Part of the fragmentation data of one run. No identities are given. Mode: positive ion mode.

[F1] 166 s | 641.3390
{"peak_list": [[72.0792, 6], [127.0871, 19], [129.1046, 7], [136.0769, 7], [157.0970, 6], [162.0560, 9], [206.1201, 26], [217.1570, 14], [234.1130, 19], [235.1441, 21], [243.1329, 9], [244.0964, 16], [256.1651, 15], [261.1239, 100], [262.1266, 26], [351.1924, 6], [360.1905, 16], [477.2668, 9]]}

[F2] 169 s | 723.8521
{"peak_list": [[136.0750, 69], [175.1209, 9], [186.1214, 7], [197.0942, 8], [214.1192, 9], [235.1443, 100], [236.1464, 16], [263.1396, 80], [264.1414, 9], [287.1331, 15], [362.2097, 14], [431.2251, 7], [476.2537, 8], [486.2310, 28], [486.7341, 9], [543.2497, 9], [543.7548, 8], [723.8533, 7]]}

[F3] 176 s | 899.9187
{"peak_list": [[70.0644, 11], [115.0850, 12], [136.0741, 9], [213.0878, 13], [226.1179, 57], [252.1078, 11], [297.1544, 34], [326.1655, 11], [340.1567, 10], [355.1620, 13], [372.1869, 100], [373.1887, 21], [486.2257, 17], [622.0289, 10], [825.3812, 18], [826.3837, 10], [862.3990, 13], [862.8940, 11]]}

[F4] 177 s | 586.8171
{"peak_list": [[70.0636, 7], [86.0948, 11], [101.0705, 8], [120.0798, 61], [121.0832, 8], [129.1009, 11], [169.1322, 7], [197.1278, 7], [226.1184, 13], [233.1642, 100], [234.1666, 15], [261.1590, 70], [262.1614, 16], [355.1603, 10], [407.2065, 31], [407.7072, 14], [442.1919, 6], [452.2116, 10]]}

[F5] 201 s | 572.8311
{"peak_list": [[86.0954, 18], [120.0802, 7], [136.0741, 7], [142.1208, 6], [143.1152, 5], [147.1142, 12], [187.1437, 100], [188.1480, 12], [199.1798, 5], [201.1218, 5], [215.1366, 6], [228.1349, 6], [229.0943, 12], [230.0920, 5], [242.1874, 5], [260.1944, 8], [310.0707, 5], [344.1214, 12]]}

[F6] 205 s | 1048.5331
{"peak_list": [[187.1086, 15], [535.2177, 17], [630.2920, 22], [648.2997, 27], [685.3127, 21], [713.3392, 32], [731.3416, 49], [732.3433, 16], [749.3486, 30], [826.4175, 33], [827.4050, 15], [844.4233, 100], [845.4305, 47], [846.4293, 22], [862.4362, 98], [863.4351, 43], [864.4357, 17], [1048.5345, 75]]}

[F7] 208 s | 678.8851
{"peak_list": [[136.0747, 20], [158.0925, 84], [175.1181, 16], [183.1469, 35], [186.0874, 100], [187.0924, 13], [211.1443, 45], [212.1037, 13], [226.1179, 25], [243.0896, 21], [267.1470, 16], [268.1330, 24], [285.1573, 90], [286.1597, 19], [313.1501, 23], [374.2089, 13], [536.8090, 30], [537.3109, 20]]}

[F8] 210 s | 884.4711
{"peak_list": [[173.0939, 6], [186.0858, 11], [227.1042, 23], [299.1702, 16], [356.1452, 48], [357.1445, 9], [373.2105, 12], [427.2207, 11], [455.2147, 35], [456.2241, 7], [568.3001, 9], [586.3073, 100], [587.3130, 29], [588.3100, 6], [654.3044, 6], [699.3977, 12], [753.3738, 22], [884.4642, 22]]}

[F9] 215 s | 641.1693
{"peak_list": [[86.0960, 8], [118.0864, 3], [157.1339, 10], [167.0697, 26], [168.0747, 3], [181.0493, 100], [182.0533, 11], [185.1275, 16], [200.1378, 7], [209.0804, 27], [210.0837, 4], [228.1353, 5], [242.1492, 22], [298.2141, 9], [327.2037, 6], [345.2123, 4], [426.2735, 9], [525.3378, 6]]}

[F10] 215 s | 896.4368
{"peak_list": [[171.1146, 7], [181.0497, 16], [201.1236, 7], [296.1621, 8], [314.2063, 8], [341.1806, 7], [409.2462, 6], [438.2354, 8], [540.3375, 100], [541.3436, 29], [627.3636, 7], [729.4310, 7], [749.4278, 8], [767.4320, 15], [768.4310, 7], [879.4271, 8], [880.5134, 7], [896.4422, 11]]}

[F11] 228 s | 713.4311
{"peak_list": [[86.0961, 12], [175.1187, 9], [185.1651, 41], [186.1697, 7], [199.1817, 6], [213.1598, 100], [214.1628, 18], [226.1195, 10], [317.1956, 11], [326.2433, 50], [327.2461, 10], [488.2345, 7], [501.2765, 21], [501.7802, 20], [502.2823, 7], [515.3336, 10], [550.8162, 6], [710.9047, 8]]}

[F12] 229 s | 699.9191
{"peak_list": [[86.0954, 45], [173.1283, 28], [175.1189, 27], [183.1115, 38], [187.1443, 44], [201.1231, 30], [215.1375, 17], [266.1502, 21], [284.1616, 91], [285.1648, 16], [302.1713, 22], [398.2053, 14], [439.2704, 31], [456.2933, 100], [457.2945, 25], [569.3778, 38], [670.4233, 84], [671.4302, 32]]}

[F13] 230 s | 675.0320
{"peak_list": [[86.0951, 18], [195.1148, 14], [226.1542, 10], [229.1560, 8], [252.1386, 17], [255.0623, 13], [256.0685, 10], [279.1334, 100], [323.2040, 34], [324.2130, 8], [351.2035, 30], [485.2271, 28], [485.7317, 12], [534.7649, 22], [535.2638, 14], [591.3063, 15], [591.8112, 10], [640.8367, 12]]}

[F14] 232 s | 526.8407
{"peak_list": [[248.0953, 2], [255.0655, 47], [256.0681, 8], [266.1037, 3], [274.0385, 100], [275.0400, 8], [277.0471, 76], [278.0491, 4], [283.0434, 71], [284.0476, 5], [292.0525, 4], [293.0111, 9], [295.0530, 2], [311.0233, 11], [312.0279, 3], [329.0337, 21], [330.0367, 3], [401.0669, 3]]}

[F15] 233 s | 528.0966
{"peak_list": [[230.0858, 3], [248.0952, 5], [255.0657, 18], [256.0681, 3], [266.1067, 2], [274.0381, 29], [275.0409, 2], [277.0472, 100], [278.0499, 9], [283.0437, 21], [284.0432, 2], [285.0444, 2], [292.0527, 2], [293.0167, 3], [295.0590, 2], [311.0241, 5], [329.0347, 9], [330.0338, 3]]}

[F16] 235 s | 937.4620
{"peak_list": [[211.0794, 4], [229.0940, 21], [326.1039, 5], [343.1376, 7], [354.1385, 4], [390.2093, 5], [587.2631, 5], [592.3201, 5], [744.3646, 6], [821.3579, 4], [822.3521, 5], [824.3939, 7], [841.4179, 100], [842.4191, 40], [843.4216, 14], [917.4092, 7], [934.4286, 7], [937.4663, 15]]}

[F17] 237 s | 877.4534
{"peak_list": [[86.0954, 6], [252.1332, 8], [279.1336, 100], [280.1359, 14], [285.1333, 5], [302.1506, 7], [323.2083, 20], [324.2094, 4], [351.2040, 51], [352.2073, 8], [464.2901, 4], [574.2945, 5], [629.3284, 83], [630.3320, 24], [631.3319, 5], [700.2659, 5], [799.3333, 8], [800.3260, 4]]}

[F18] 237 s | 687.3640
{"peak_list": [[120.0818, 9], [147.1132, 8], [184.0724, 10], [195.0382, 12], [201.0974, 9], [212.0658, 19], [217.1369, 7], [229.0924, 25], [235.1063, 7], [244.1656, 36], [301.0704, 7], [309.0844, 7], [326.1079, 8], [341.2188, 100], [342.2207, 20], [343.1378, 11], [479.2237, 7], [592.3161, 6]]}

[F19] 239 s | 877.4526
{"peak_list": [[70.0665, 7], [252.1332, 8], [279.1336, 100], [280.1348, 12], [285.1320, 13], [302.1501, 13], [323.2056, 30], [351.2038, 73], [352.2152, 10], [381.1609, 7], [443.2498, 9], [464.2814, 8], [532.2730, 10], [629.3285, 95], [630.3237, 24], [631.3486, 9], [700.2692, 13], [799.3342, 14]]}

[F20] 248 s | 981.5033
{"peak_list": [[166.0847, 5], [226.1196, 27], [227.1175, 5], [280.1305, 7], [340.1590, 12], [341.1444, 16], [343.1614, 6], [390.1797, 6], [460.2003, 5], [488.2251, 17], [505.2416, 100], [506.2452, 27], [507.2560, 5], [548.2192, 5], [604.3127, 23], [605.3105, 5], [622.0159, 5], [771.3594, 5]]}

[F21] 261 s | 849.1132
{"peak_list": [[271.0600, 85], [272.0639, 12], [309.0083, 21], [310.0112, 3], [327.0183, 21], [328.0197, 4], [345.0297, 34], [346.0326, 5], [363.0391, 43], [364.0447, 8], [444.0326, 6], [444.5385, 5], [579.0596, 100], [580.0634, 35], [581.0637, 5], [597.0701, 55], [598.0732, 20], [599.0762, 5]]}

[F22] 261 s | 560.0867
{"peak_list": [[215.0694, 1], [243.0674, 1], [271.0607, 100], [272.0641, 13], [273.0661, 2], [293.0420, 38], [294.0476, 5], [309.0087, 13], [310.0109, 3], [327.0191, 15], [328.0221, 3], [345.0284, 22], [346.0346, 5], [363.0390, 24], [364.0427, 5], [365.0468, 1], [367.0341, 1]]}

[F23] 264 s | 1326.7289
{"peak_list": [[284.1457, 7], [330.1664, 12], [356.2155, 7], [383.2092, 20], [443.2480, 16], [457.2641, 11], [511.2600, 20], [556.3370, 16], [640.3026, 6], [641.3123, 6], [771.4036, 100], [772.4064, 53], [773.4019, 8], [884.4840, 7], [938.5443, 18], [939.5563, 6], [1066.5789, 7], [1326.7427, 32]]}

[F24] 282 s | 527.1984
{"peak_list": [[213.1655, 4], [355.2670, 8], [393.2105, 76], [394.2141, 25], [409.2057, 6], [411.2215, 100], [412.2241, 23], [429.2314, 65], [430.2337, 17], [447.2406, 29], [448.2433, 10], [465.2502, 12], [491.1792, 15], [492.1839, 6], [509.1888, 25], [510.1924, 5], [511.1917, 4], [527.1993, 92]]}

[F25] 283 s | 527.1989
{"peak_list": [[355.2676, 6], [356.2697, 4], [393.2097, 76], [394.2162, 12], [395.2164, 4], [411.2222, 100], [412.2278, 20], [413.2267, 5], [413.2584, 5], [429.2310, 57], [430.2347, 18], [447.2436, 24], [448.2448, 7], [465.2552, 8], [491.1736, 13], [509.1868, 26], [510.1915, 7], [527.1998, 72]]}

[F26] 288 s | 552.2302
{"peak_list": [[393.2079, 18], [395.2258, 67], [396.2293, 18], [411.2199, 32], [413.2363, 89], [414.2369, 17], [429.2318, 25], [431.2478, 21], [432.2483, 14], [491.1755, 18], [493.1933, 100], [494.1938, 23], [495.2043, 11], [509.1896, 25], [511.2042, 46], [512.2034, 15], [527.1987, 12], [549.3466, 10]]}

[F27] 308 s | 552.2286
{"peak_list": [[147.1163, 8], [215.1779, 9], [395.2256, 61], [396.2304, 20], [413.2363, 100], [414.2376, 20], [431.2475, 22], [432.2491, 11], [449.2582, 9], [450.2615, 6], [493.1920, 69], [494.1935, 22], [495.1974, 7], [511.2036, 78], [512.2066, 17], [513.2012, 11], [529.2123, 38], [530.2178, 20]]}

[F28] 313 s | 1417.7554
{"peak_list": [[339.2687, 5], [357.2799, 100], [358.2823, 26], [359.2876, 4], [375.2905, 24], [376.2936, 5], [397.2715, 2], [473.2560, 2], [749.5715, 4], [750.5770, 2], [767.5795, 8], [768.5908, 4], [785.5931, 2], [847.5386, 4], [848.5452, 2], [865.5459, 5], [866.5571, 2], [867.5556, 1]]}

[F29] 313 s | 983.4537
{"peak_list": [[357.2798, 14], [397.2724, 79], [398.2750, 26], [399.2766, 4], [493.1983, 4], [495.2351, 6], [511.2052, 19], [512.2038, 5], [517.2213, 7], [529.2166, 36], [530.2177, 9], [547.2286, 11], [787.5174, 12], [788.5236, 8], [885.4877, 100], [886.4884, 54], [887.4899, 21], [888.4982, 5]]}

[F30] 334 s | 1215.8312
{"peak_list": [[413.2356, 1], [431.2421, 3], [437.2586, 1], [787.5297, 1], [805.5305, 5], [806.5350, 2], [821.5197, 1], [823.5398, 100], [824.5431, 49], [825.5470, 15], [826.5457, 3], [827.5352, 2], [841.5513, 7], [842.5546, 3], [1215.8323, 5]]}

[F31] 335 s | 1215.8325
{"peak_list": [[805.5262, 3], [806.5331, 2], [819.5150, 1], [820.5060, 1], [821.5241, 9], [822.5247, 4], [823.5400, 100], [824.5432, 52], [825.5475, 15], [826.5477, 3], [827.5342, 2], [1215.8334, 2]]}

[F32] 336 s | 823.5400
{"peak_list": [[357.2755, 5], [413.2400, 6], [429.2365, 14], [430.2425, 5], [431.2464, 17], [432.2496, 5], [435.2487, 6], [447.2404, 5], [449.2596, 12], [450.2650, 6], [465.2509, 10], [466.2565, 7], [467.2713, 6], [625.8877, 4], [805.5296, 17], [806.5273, 6], [821.5254, 52], [823.5374, 100]]}

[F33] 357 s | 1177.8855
{"peak_list": [[339.2690, 6], [340.2725, 2], [357.2797, 100], [358.2830, 27], [359.2860, 4], [375.2898, 19], [376.2933, 5], [393.3001, 2], [767.5819, 3], [768.5861, 2], [785.5928, 16], [786.5962, 9], [787.5998, 2]]}

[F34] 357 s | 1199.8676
{"peak_list": [[357.2792, 2], [413.2661, 1], [415.2826, 100], [416.2863, 27], [417.2893, 4], [433.2932, 14], [434.2963, 4], [608.4203, 2], [608.9225, 2], [807.5745, 19], [808.5774, 11], [809.5811, 3]]}

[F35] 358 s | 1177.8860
{"peak_list": [[339.2689, 8], [340.2723, 2], [357.2798, 100], [358.2829, 32], [359.2860, 4], [375.2899, 22], [376.2936, 6], [393.3005, 3], [767.5828, 4], [768.5856, 2], [785.5925, 18], [786.5960, 10], [787.5992, 3]]}

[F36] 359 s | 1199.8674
{"peak_list": [[357.2795, 2], [413.2671, 9], [414.2710, 2], [415.2827, 100], [416.2864, 27], [417.2898, 4], [433.2933, 13], [434.2968, 4], [608.4194, 2], [608.9203, 2], [807.5739, 20], [808.5775, 11], [809.5806, 3]]}

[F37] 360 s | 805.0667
{"peak_list": [[355.2610, 2], [356.2670, 1], [357.2791, 15], [358.2829, 4], [373.2752, 1], [410.2591, 2], [410.7590, 2], [411.2665, 2], [413.2667, 100], [414.2699, 26], [415.2817, 49], [416.2854, 9], [417.2896, 1], [433.2928, 6], [434.2959, 1], [447.2451, 2], [608.4169, 1], [608.9230, 1]]}

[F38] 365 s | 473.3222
{"peak_list": [[85.0275, 14], [95.0846, 7], [431.2478, 6], [449.2586, 5], [467.2626, 5], [471.3061, 6], [473.3255, 100]]}

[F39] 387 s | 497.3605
{"peak_list": [[104.1068, 22], [105.1038, 3], [124.9976, 4], [184.0727, 100], [185.0771, 10], [258.1121, 3], [313.2818, 6], [478.3275, 5]]}

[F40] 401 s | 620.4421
{"peak_list": [[274.9339, 5], [311.9495, 5], [329.9590, 5], [331.9550, 10], [351.9596, 8], [352.9434, 5], [393.9713, 16], [413.9772, 13], [415.9721, 9], [455.9886, 18], [457.9794, 5], [475.9955, 21], [477.9887, 36], [478.9974, 5], [540.0064, 100], [541.0095, 11], [558.0187, 27], [559.0238, 5]]}

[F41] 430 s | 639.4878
{"peak_list": [[303.1074, 2], [319.2390, 2], [321.2108, 20], [322.2119, 5], [337.2456, 2], [339.2209, 78], [340.2243, 20], [341.2304, 4], [345.2427, 5], [357.2311, 100], [358.2338, 17], [359.2365, 3], [361.2226, 2], [375.2422, 49], [376.2485, 8], [639.4895, 23]]}

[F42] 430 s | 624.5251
{"peak_list": [[289.9462, 1], [323.2545, 2], [331.9546, 1], [393.9718, 2], [413.9757, 2], [415.9739, 2], [455.9877, 2], [475.9957, 2], [477.9890, 4], [540.0063, 11], [541.0127, 2], [558.0192, 4], [622.0283, 100]]}

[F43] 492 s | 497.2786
{"peak_list": [[80.9457, 4], [441.2191, 24], [442.2268, 6], [497.2810, 100]]}

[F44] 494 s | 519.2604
{"peak_list": [[251.0459, 7], [307.1094, 8], [308.1090, 5], [363.1710, 12], [519.2639, 100]]}

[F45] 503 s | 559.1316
{"peak_list": [[223.0638, 4], [224.0630, 5], [225.0623, 9], [226.0619, 3], [282.0511, 4], [283.0483, 3], [285.0149, 4], [286.0110, 3], [287.0067, 3], [299.0589, 5], [300.0663, 3], [301.0638, 6], [302.0627, 2], [355.0713, 3], [356.0686, 5], [357.0704, 11], [372.1035, 2], [559.1301, 100]]}

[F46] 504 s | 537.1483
{"peak_list": [[73.0467, 23], [207.0316, 21], [223.0628, 79], [224.0632, 19], [225.0408, 53], [266.9991, 45], [267.9971, 15], [281.0514, 36], [283.0471, 11], [285.0091, 66], [286.0111, 30], [299.0613, 53], [300.0621, 19], [355.0697, 100], [356.0709, 44], [357.0677, 31], [371.1004, 11], [372.1014, 11]]}

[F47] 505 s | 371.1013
{"peak_list": [[73.0470, 21], [91.0564, 14], [149.0449, 12], [167.0531, 12], [266.9991, 79], [267.9981, 13], [268.9786, 20], [281.0544, 13], [282.0538, 11], [283.0297, 11], [283.2644, 12], [285.0087, 100], [286.0093, 25], [287.0139, 16], [299.0607, 28], [300.0570, 12], [355.0693, 17], [368.4218, 16]]}

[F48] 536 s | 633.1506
{"peak_list": [[223.0605, 4], [268.9942, 3], [287.0049, 3], [301.0547, 4], [355.0679, 4], [356.0690, 4], [357.0620, 9], [371.1011, 4], [633.1481, 100]]}

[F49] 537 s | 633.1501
{"peak_list": [[223.0631, 4], [224.0657, 3], [225.0572, 4], [227.0418, 2], [285.0099, 3], [287.0088, 3], [299.0620, 5], [300.0603, 2], [301.0585, 5], [355.0701, 6], [356.0682, 6], [357.0685, 11], [358.0659, 4], [360.0341, 3], [361.0270, 2], [373.1038, 3], [431.0912, 3], [633.1499, 100]]}

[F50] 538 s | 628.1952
{"peak_list": [[149.0446, 9], [223.0628, 48], [224.0648, 10], [225.0431, 16], [267.0000, 16], [281.0518, 17], [285.0092, 26], [286.0107, 8], [299.0621, 41], [300.0635, 10], [341.0170, 10], [355.0701, 100], [356.0710, 35], [357.0685, 23], [359.0275, 17], [371.1003, 22], [372.1023, 10], [429.0868, 10]]}

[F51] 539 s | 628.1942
{"peak_list": [[73.0461, 11], [223.0630, 55], [224.0651, 11], [225.0448, 21], [266.9978, 19], [281.0532, 25], [282.0513, 9], [285.0095, 38], [286.0136, 11], [299.0621, 49], [300.0623, 13], [341.0172, 14], [355.0702, 100], [356.0705, 36], [357.0704, 22], [359.0286, 21], [371.1010, 26], [373.0907, 8]]}

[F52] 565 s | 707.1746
{"peak_list": [[225.0570, 5], [301.0666, 4], [342.0268, 4], [355.0716, 4], [357.0663, 11], [358.0747, 5], [707.1676, 100]]}

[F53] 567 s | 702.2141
{"peak_list": [[149.0439, 14], [223.0639, 41], [225.0431, 19], [266.9983, 13], [281.0497, 19], [285.0115, 28], [297.0829, 11], [299.0619, 37], [341.0181, 18], [355.0695, 100], [356.0723, 35], [357.0699, 24], [359.0285, 36], [360.0308, 11], [371.1019, 25], [372.0981, 11], [429.0897, 25], [430.0902, 11]]}

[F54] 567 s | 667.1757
{"peak_list": [[73.0451, 14], [147.0675, 19], [149.0460, 23], [221.0848, 19], [225.0426, 30], [239.0968, 46], [285.0084, 25], [299.0622, 26], [311.2941, 30], [341.0174, 60], [342.0157, 20], [343.0101, 15], [355.0724, 40], [359.0294, 100], [360.0255, 31], [361.0265, 23], [429.0890, 38], [430.0880, 15]]}

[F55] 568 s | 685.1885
{"peak_list": [[73.0459, 18], [167.0549, 20], [223.0630, 62], [225.0427, 30], [266.9985, 18], [285.0100, 43], [299.0616, 28], [341.0165, 42], [342.0179, 13], [355.0697, 100], [356.0692, 38], [357.0704, 18], [359.0287, 75], [360.0304, 30], [361.0312, 21], [371.1024, 29], [429.0862, 46], [431.0880, 16]]}

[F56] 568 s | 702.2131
{"peak_list": [[73.0460, 13], [223.0637, 58], [224.0649, 12], [225.0427, 15], [266.9966, 16], [281.0504, 21], [285.0107, 30], [297.0811, 11], [299.0613, 49], [300.0624, 12], [341.0197, 19], [355.0702, 100], [356.0709, 34], [357.0670, 21], [359.0299, 45], [371.1014, 20], [372.1034, 11], [429.0876, 19]]}

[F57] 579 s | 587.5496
{"peak_list": [[558.0117, 6], [587.5449, 100]]}

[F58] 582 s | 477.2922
{"peak_list": [[91.0535, 5], [140.0703, 5], [161.1312, 5], [184.8897, 5], [251.0498, 10], [253.0433, 100], [254.0457, 13], [307.1100, 7], [309.1049, 64], [310.1093, 9], [311.1115, 5], [327.1142, 6], [365.1648, 39], [366.1689, 18], [383.1784, 6], [461.2531, 5], [474.3663, 5]]}

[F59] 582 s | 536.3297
{"peak_list": [[223.0630, 6], [253.0415, 48], [267.0010, 7], [271.0548, 10], [281.2983, 9], [282.2793, 53], [283.2853, 9], [299.3054, 15], [309.1054, 77], [310.1044, 9], [355.0671, 11], [365.1696, 100], [366.1709, 24], [383.1757, 8], [421.2288, 13], [422.2360, 5], [454.7908, 5], [499.2747, 15]]}

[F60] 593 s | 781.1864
{"peak_list": [[223.0639, 10], [224.0642, 5], [225.0651, 6], [281.0508, 9], [282.0501, 7], [286.0047, 7], [299.0607, 11], [355.0703, 18], [356.0707, 10], [357.0718, 16], [359.0317, 8], [361.0209, 7], [371.1046, 8], [373.0979, 7], [429.0848, 5], [431.0918, 9], [587.5343, 5], [781.1863, 100]]}

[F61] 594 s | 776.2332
{"peak_list": [[149.0461, 15], [223.0636, 29], [225.0428, 15], [266.9977, 13], [281.0508, 21], [285.0089, 23], [297.0815, 11], [299.0615, 41], [341.0178, 17], [355.0695, 100], [356.0706, 49], [357.0663, 14], [359.0296, 41], [360.0280, 14], [361.0267, 10], [371.0999, 44], [372.1005, 19], [429.0887, 19]]}

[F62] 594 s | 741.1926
{"peak_list": [[149.0450, 34], [167.0551, 27], [221.0858, 19], [225.0424, 22], [239.0951, 24], [281.0515, 49], [282.0512, 14], [299.0610, 100], [300.0611, 21], [301.0597, 18], [341.0137, 27], [344.9750, 15], [355.0705, 25], [359.0293, 54], [360.0284, 19], [361.0298, 16], [415.0357, 38], [416.0360, 14]]}

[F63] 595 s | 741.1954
{"peak_list": [[147.0639, 24], [149.0447, 36], [167.0554, 27], [221.0844, 22], [225.0430, 20], [239.0938, 21], [281.0518, 47], [282.0536, 12], [299.0622, 100], [300.0623, 28], [301.0588, 16], [341.0178, 28], [344.9768, 13], [355.0693, 25], [359.0288, 47], [360.0311, 17], [361.0258, 12], [415.0372, 25]]}

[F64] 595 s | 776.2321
{"peak_list": [[167.0552, 7], [223.0635, 31], [225.0438, 11], [281.0514, 17], [285.0099, 17], [297.0808, 10], [299.0624, 42], [300.0628, 11], [341.0162, 19], [355.0703, 100], [356.0704, 32], [357.0668, 18], [359.0280, 31], [360.0294, 12], [371.1005, 35], [372.1025, 8], [429.0894, 19], [445.1184, 8]]}

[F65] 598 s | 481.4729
{"peak_list": [[198.1835, 10], [199.1908, 5], [225.0426, 5], [225.2333, 6], [226.2170, 100], [227.2194, 13], [243.2421, 15], [244.2450, 5], [254.2486, 4], [281.2990, 12], [282.2799, 100], [283.2833, 17], [284.2817, 4], [299.3074, 12], [481.4691, 5]]}

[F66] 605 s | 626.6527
{"peak_list": [[190.9008, 3], [351.9643, 4], [355.0656, 3], [393.9789, 6], [395.9736, 4], [416.9795, 3], [456.9948, 3], [477.9864, 4], [478.9969, 8], [540.0079, 6], [541.0134, 17], [542.0120, 11], [559.0222, 7], [622.0330, 3], [622.9520, 4], [623.0318, 100], [624.0337, 79], [625.0412, 8]]}

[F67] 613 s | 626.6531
{"peak_list": [[190.9023, 6], [223.0630, 5], [331.9501, 4], [332.9459, 4], [349.9476, 4], [355.0661, 6], [393.9658, 4], [415.9682, 4], [416.9837, 4], [456.9935, 4], [478.9922, 5], [541.0088, 12], [542.0081, 8], [622.0250, 6], [623.0336, 100], [624.0330, 73], [624.4270, 5], [625.0410, 9]]}

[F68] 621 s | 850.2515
{"peak_list": [[223.0643, 23], [281.0511, 11], [285.0073, 9], [297.0811, 7], [299.0615, 22], [300.0651, 7], [341.0173, 14], [355.0706, 100], [356.0713, 23], [357.0673, 21], [359.0298, 29], [360.0272, 8], [371.1012, 35], [372.1008, 11], [373.0994, 7], [429.0885, 25], [430.0876, 9], [445.1187, 16]]}

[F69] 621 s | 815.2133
{"peak_list": [[73.0450, 10], [147.0656, 8], [149.0437, 13], [167.0540, 9], [221.0844, 16], [225.0414, 14], [239.0939, 25], [281.0504, 24], [282.0530, 8], [285.0078, 21], [299.0612, 51], [300.0627, 13], [341.0158, 13], [355.0708, 100], [356.0711, 38], [357.0660, 21], [359.0275, 18], [415.0356, 17]]}

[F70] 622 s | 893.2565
{"peak_list": [[149.0449, 10], [223.0657, 21], [239.0953, 15], [281.0482, 13], [285.0107, 12], [299.0625, 30], [300.0616, 9], [341.0194, 16], [355.0690, 100], [356.0702, 38], [357.0702, 20], [359.0305, 25], [360.0288, 10], [371.1013, 19], [372.1028, 10], [415.0349, 15], [429.0903, 19], [430.0899, 12]]}

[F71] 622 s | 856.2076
{"peak_list": [[223.0649, 20], [299.0656, 11], [300.0633, 9], [301.0591, 14], [355.0682, 31], [356.0703, 30], [357.0670, 46], [358.0709, 11], [359.0290, 8], [359.0635, 12], [360.0280, 13], [361.0312, 13], [371.1030, 12], [372.1020, 11], [373.0989, 16], [374.1008, 12], [431.0906, 12], [856.2079, 100]]}

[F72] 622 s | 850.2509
{"peak_list": [[223.0642, 22], [267.0004, 8], [281.0501, 15], [285.0095, 16], [297.0818, 8], [299.0621, 30], [341.0192, 14], [355.0697, 100], [356.0713, 37], [357.0675, 22], [359.0284, 28], [360.0300, 8], [371.1010, 35], [372.1031, 12], [373.0936, 9], [429.0878, 25], [430.0892, 9], [445.1191, 9]]}

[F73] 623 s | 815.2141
{"peak_list": [[147.0658, 12], [149.0460, 18], [167.0547, 12], [221.0840, 21], [225.0421, 16], [239.0956, 34], [240.0965, 11], [281.0524, 24], [285.0097, 28], [299.0625, 52], [300.0632, 14], [301.0627, 12], [341.0188, 13], [355.0703, 100], [356.0686, 33], [357.0678, 21], [359.0280, 18], [415.0345, 16]]}

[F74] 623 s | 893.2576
{"peak_list": [[149.0430, 11], [167.0551, 12], [221.0846, 12], [223.0640, 19], [239.0948, 15], [281.0514, 14], [285.0092, 11], [299.0637, 29], [341.0201, 13], [355.0707, 100], [356.0689, 35], [357.0683, 22], [359.0294, 32], [360.0292, 10], [371.1028, 28], [429.0888, 23], [430.0919, 10], [445.1230, 11]]}

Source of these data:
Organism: Acinonyx jubatus
Mass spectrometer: maXis
Study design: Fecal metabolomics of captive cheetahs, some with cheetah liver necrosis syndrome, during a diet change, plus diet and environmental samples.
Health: healthy
Material: feces
Project: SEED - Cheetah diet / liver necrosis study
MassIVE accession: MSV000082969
